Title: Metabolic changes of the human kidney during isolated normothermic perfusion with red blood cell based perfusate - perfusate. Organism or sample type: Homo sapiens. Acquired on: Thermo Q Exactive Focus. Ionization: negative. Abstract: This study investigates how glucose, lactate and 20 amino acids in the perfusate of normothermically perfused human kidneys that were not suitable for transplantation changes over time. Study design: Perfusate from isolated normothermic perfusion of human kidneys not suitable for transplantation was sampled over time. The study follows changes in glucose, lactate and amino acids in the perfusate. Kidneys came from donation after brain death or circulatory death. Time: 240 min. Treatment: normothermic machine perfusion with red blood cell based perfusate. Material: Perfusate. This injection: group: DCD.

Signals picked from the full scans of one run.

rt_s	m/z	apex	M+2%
685	142.979	6.0e4	-
685	232.979	5.0e4	-
685	645.187	4.1e4	-
685	566.157	3.9e4	-
685	168.050	1.0e5	-
685	229.002	3.0e4	-
685	166.014	3.4e4	-
685	551.090	3.1e4	-
686	555.153	7.5e4	-
686	615.174	4.8e4	-
686	190.035	5.4e4	-
686	331.114	3.5e4	-
686	125.900	3.8e4	-
687	144.975	2.9e4	-
687	167.057	1.2e5	-
687	110.985	8.4e4	-
687	291.214	2.9e4	-
687	303.083	5.2e4	-
687	245.015	4.4e4	-
688	210.992	5.9e4	-
688	427.007	5.4e4	-
688	304.067	3.3e4	-
688	403.076	4.4e4	-
689	76.970	5.3e4	-
689	602.141	3.1e4	-
689	119.070	3.9e4	-
689	202.035	8.6e4	-
689	95.980	8.3e4	-
689	194.915	4.9e4	-
689	225.008	4.4e4	-
690	348.103	1.5e5	-
690	311.086	6.6e4	-
690	601.138	1.4e5	-
690	576.189	4.8e4	-
690	189.088	4.8e4	-
690	389.029	3.3e4	-
690	271.093	1.5e5	-
690	167.983	7.8e4	-
690	159.077	4.2e4	-
690	125.900	4.0e4	-
690	218.030	3.0e4	-
691	96.986	2.9e4	-
691	189.004	4.5e4	-
692	373.065	1.4e5	-
692	386.049	1.1e5	-
692	431.016	5.8e4	-
692	228.876	4.5e4	-
692	306.083	3.9e4	-
692	210.910	3.7e4	-
692	270.878	3.6e4	-
692	175.024	9.9e4	-
692	456.084	4.8e4	-
693	100.985	7.5e4	-
693	154.015	3.7e4	-
693	98.972	1.8e5	-
693	191.056	8.1e4	-
693	217.854	6.0e4	-
693	368.040	5.7e4	-
693	294.831	5.1e4	-
693	140.986	5.0e4	-
693	371.084	4.4e4	-
693	204.015	4.1e4	-
693	272.876	3.8e4	-
693	284.919	3.8e4	-
693	96.986	3.3e4	-
693	203.019	3.0e4	-
693	384.055	3.0e4	-
693	274.872	2.0e5	-
693	290.088	1.9e5	-
693	158.993	1.5e5	-
693	162.041	8.1e4	-
693	246.950	6.9e4	-
693	274.824	6.9e4	-
693	272.826	6.2e4	-
693	252.924	4.4e4	-
693	272.883	4.3e4	-
693	232.998	3.4e4	-
693	275.872	3.3e4	-
693	446.014	3.0e4	-
694	195.906	1.2e5	-
694	192.911	4.6e4	-
694	98.974	7.1e4	-
694	159.965	5.0e4	-
694	388.084	4.4e4	-
694	314.880	3.5e4	-
694	464.021	3.3e4	-
694	147.946	3.1e4	-
695	254.913	2.1e5	-
695	238.918	8.1e4	-
695	216.928	7.4e4	-
695	292.924	6.4e4	-
695	258.877	4.5e4	-
695	209.030	4.5e4	-
695	288.949	3.9e4	-
695	159.077	3.8e4	-
695	214.859	2.9e4	-
695	197.895	1.4e5	-
695	178.951	1.0e5	-
695	181.900	6.5e4	-
695	176.064	4.7e4	-
695	178.884	3.9e4	-
695	125.900	3.8e4	-
695	175.946	3.5e4	-
695	161.009	2.9e4	-
695	367.047	8.5e4	-
695	198.893	4.0e4	-
695	439.085	3.8e4	-
696	389.050	1.2e5	-
696	386.039	9.7e4	-
696	186.964	4.0e4	-
696	234.933	1.5e5	-
696	314.889	1.4e5	-
696	203.916	4.5e4	-
696	159.078	2.9e4	-
696	174.893	1.3e5	-
696	314.899	1.1e5	-
696	228.004	4.2e4	-
697	541.053	4.2e4	-
697	158.962	4.1e4	-
697	125.900	3.4e4	-
697	370.910	1.5e5	-
697	172.977	2.9e4	-
698	294.915	1.5e5	-
698	202.948	6.3e4	-
699	546.873	3.9e4	-
699	470.879	5.2e4	-
700	119.000	5.3e4	-
701	314.889	1.2e5	-
701	504.993	1.4e5	-
701	639.006	2.4e5	-
701	195.935	1.9e5	-
701	450.845	1.5e5	-
701	446.027	1.0e5	-
701	450.900	9.0e4	-
701	79.966	5.1e4	-
702	388.876	1.4e5	-
702	133.014	2.6e5	-
702	366.982	1.4e5	-
702	360.949	1.3e5	-
702	76.978	1.3e5	-
702	202.988	2.0e5	-
702	584.976	1.8e5	-
702	195.051	1.7e5	-
702	201.026	1.6e5	-
702	270.908	1.3e5	-
703	199.957	2.1e5	-
703	584.800	2.0e5	-
703	640.002	1.8e5	-
703	535.073	1.1e5	-
703	287.081	1.8e5	-
703	839.814	1.2e5	-
703	118.998	1.2e5	-
704	205.035	2.3e5	-
704	120.035	1.1e5	-
704	149.009	1.6e5	-
704	615.866	1.5e5	-
704	555.843	1.2e5	-
704	731.893	1.1e5	-
705	403.832	2.1e5	-
705	467.362	1.7e5	-
705	538.858	1.5e5	-
705	759.762	1.2e5	-
705	177.964	1.7e5	-
705	90.028	1.0e5	-
705	548.845	2.0e5	-
705	879.307	1.7e5	-
705	935.893	1.6e5	-
705	615.368	1.4e5	-
705	642.824	1.4e5	-
705	388.867	1.3e5	-
706	554.844	2.3e5	-
706	813.964	1.8e5	-
706	133.050	8.9e4	-
706	372.890	2.3e5	-
706	731.303	1.4e5	-
706	467.861	1.2e5	-
706	801.816	2.0e5	-
707	570.800	2.3e5	-
707	879.807	1.9e5	-
707	142.020	1.0e5	-
707	758.763	9.2e4	-
707	350.049	1.4e5	-
707	290.107	1.0e5	-
707	394.836	2.3e5	-
707	731.892	1.6e5	-
707	974.273	1.3e5	-
707	626.838	2.6e5	-
707	445.034	1.9e5	-
707	714.818	1.9e5	-
707	889.795	1.9e5	-
707	967.285	1.3e5	-
707	79.966	1.3e5	-
707	731.804	1.2e5	-
707	70.419	1.2e5	-
708	128.035	1.4e5	-
708	291.483	1.2e5	-
708	195.935	2.5e5	-
708	568.840	1.9e5	-
708	289.076	2.3e5	-
708	121.039	2.2e5	-
708	111.009	2.0e5	-
709	353.927	2.6e5	-
709	466.863	2.4e5	-
709	625.856	2.4e5	-
709	412.847	1.5e5	-
709	538.857	1.2e5	-
709	292.087	1.0e5	-
709	724.827	2.3e5	-
709	534.870	2.3e5	-
709	357.910	2.0e5	-
709	388.867	1.7e5	-
709	496.025	1.5e5	-
709	332.083	1.3e5	-
710	199.957	2.2e5	-
710	802.799	1.4e5	-
710	252.944	1.7e5	-
710	117.019	1.6e5	-
710	284.267	1.8e5	-
710	234.975	1.6e5	-
711	180.900	1.5e5	-
711	276.880	1.0e5	-
711	548.844	2.5e5	-
711	446.027	1.4e5	-
711	820.371	1.2e5	-
712	186.929	1.6e5	-
712	636.823	1.1e5	-
712	813.964	1.0e5	-
712	186.930	1.4e5	-
712	149.009	1.2e5	-
713	76.978	8.4e4	-
713	465.041	1.1e5	-
713	123.022	7.7e4	-
713	116.071	7.1e4	-
713	93.981	1.4e5	-
713	115.040	1.4e5	-
713	394.872	1.3e5	-
714	201.412	1.8e5	-
714	180.900	1.5e5	-
714	496.025	1.1e5	-
714	156.005	1.1e5	-
714	217.003	1.1e5	-
714	85.029	8.5e4	-
715	111.009	1.2e5	-
715	256.871	8.6e4	-
715	276.880	7.2e4	-
715	624.859	7.1e4	-
715	342.938	1.8e5	-
715	313.355	1.2e5	-
715	585.972	7.3e4	-
715	436.884	6.9e4	-
715	388.866	6.8e4	-
716	348.816	1.2e5	-
716	307.876	1.0e5	-
716	819.870	8.7e4	-
716	450.845	1.4e5	-
716	446.027	1.2e5	-
716	159.893	1.1e5	-
716	294.998	7.9e4	-
716	312.965	6.1e4	-
716	165.951	1.3e5	-
716	160.892	9.0e4	-
717	302.836	6.8e4	-
717	162.982	6.7e4	-
717	162.893	1.5e5	-
717	193.911	1.1e5	-
717	160.893	1.0e5	-
717	116.071	9.8e4	-
718	175.006	2.4e5	-
718	177.964	8.9e4	-
718	294.890	7.1e4	-
718	174.905	2.3e5	-
718	329.029	1.3e5	-
718	87.045	5.6e4	-
718	76.970	3.4e4	-
719	351.092	2.3e5	-
719	287.078	1.3e5	-
719	270.908	9.5e4	-
719	119.069	6.1e4	-
719	350.749	1.7e5	-
719	348.865	4.4e4	-
719	202.948	9.5e4	-
719	902.749	7.3e4	-
719	791.326	5.1e4	-
719	290.107	4.5e4	-
720	287.082	2.0e5	-
720	887.319	7.6e4	-
720	481.840	7.3e4	-
720	312.857	6.6e4	-
720	284.399	4.5e4	-
720	351.091	1.6e5	-
720	332.083	1.2e5	-
720	292.926	6.9e4	-
721	143.071	6.8e4	-
721	119.000	4.8e4	-
721	175.010	1.1e5	-
721	315.253	4.1e4	-
721	117.056	4.0e4	-
721	171.102	9.6e4	-
721	128.951	5.8e4	-
721	241.217	5.4e4	-
722	87.045	5.0e4	-
722	452.843	3.8e4	-
722	897.781	7.2e4	-
722	111.020	4.2e4	-
722	306.376	1.4e5	-
722	801.815	4.6e4	-
723	168.050	8.2e4	-
723	168.980	7.0e4	-
723	140.986	4.3e4	-
723	174.907	1.6e5	-
723	393.856	9.0e4	-
723	306.875	1.9e5	-
723	157.087	5.0e4	-
723	281.248	4.9e4	-
723	372.890	4.8e4	-
723	342.938	4.3e4	-
723	79.957	2.9e4	-
724	348.104	1.3e5	-
724	360.957	8.5e4	-
724	125.900	5.1e4	-
724	136.991	4.8e4	-
724	534.871	4.1e4	-
724	156.895	1.2e5	-
724	171.139	9.6e4	-
724	182.093	7.6e4	-
724	216.854	7.1e4	-
724	389.827	3.3e4	-
724	161.046	7.9e4	-
724	122.023	3.5e4	-
725	123.022	1.1e5	-
725	307.876	1.8e5	-
725	187.107	7.6e4	-
725	926.326	6.0e4	-
725	125.024	3.0e4	-
726	809.804	7.8e4	-
726	545.862	4.7e4	-
726	721.824	8.9e4	-
726	114.056	4.0e4	-
726	430.832	4.0e4	-
726	821.775	2.9e4	-
727	206.942	8.6e4	-
727	916.760	6.2e4	-
727	327.839	5.9e4	-
727	76.970	4.7e4	-
727	120.012	3.6e4	-
727	96.976	3.5e4	-
727	153.992	3.3e4	-
727	240.020	9.4e4	-
727	113.024	3.1e4	-
727	294.891	3.6e4	-
728	288.083	3.6e4	-
728	740.801	1.7e5	-
728	633.843	9.3e4	-
728	349.098	7.2e4	-
728	157.087	5.6e4	-
728	196.895	4.8e4	-
728	566.839	1.5e5	-
728	241.012	1.3e5	-
728	182.093	7.0e4	-
729	76.979	8.2e4	-
729	935.738	4.6e4	-
729	353.927	4.3e4	-
729	394.858	4.1e4	-
729	290.107	3.8e4	-
729	347.002	3.0e4	-
729	174.907	1.1e5	-
729	187.107	8.9e4	-
729	224.096	5.3e4	-
729	828.781	5.1e4	-
729	430.298	4.7e4	-
730	486.854	4.4e4	-
730	79.957	3.8e4	-
730	372.890	3.7e4	-
730	128.951	3.7e4	-
730	481.987	6.7e4	-
730	140.986	5.8e4	-
730	276.886	3.9e4	-
730	248.889	3.5e4	-
730	75.009	3.3e4	-
730	565.843	6.6e4	-
730	157.044	4.7e4	-
730	96.977	3.8e4	-
731	778.756	8.7e4	-
731	168.050	7.2e4	-
731	173.071	4.2e4	-
731	119.070	4.1e4	-
731	149.108	4.0e4	-
731	245.015	3.2e4	-
731	414.980	1.8e5	-
731	276.972	9.6e4	-
731	103.003	8.8e4	-
731	157.087	7.6e4	-
731	797.889	4.7e4	-
731	134.894	4.6e4	-
731	236.971	4.2e4	-
731	501.001	4.2e4	-
731	120.012	3.6e4	-
731	99.006	1.6e5	-
731	652.821	5.6e4	-
731	452.936	5.5e4	-
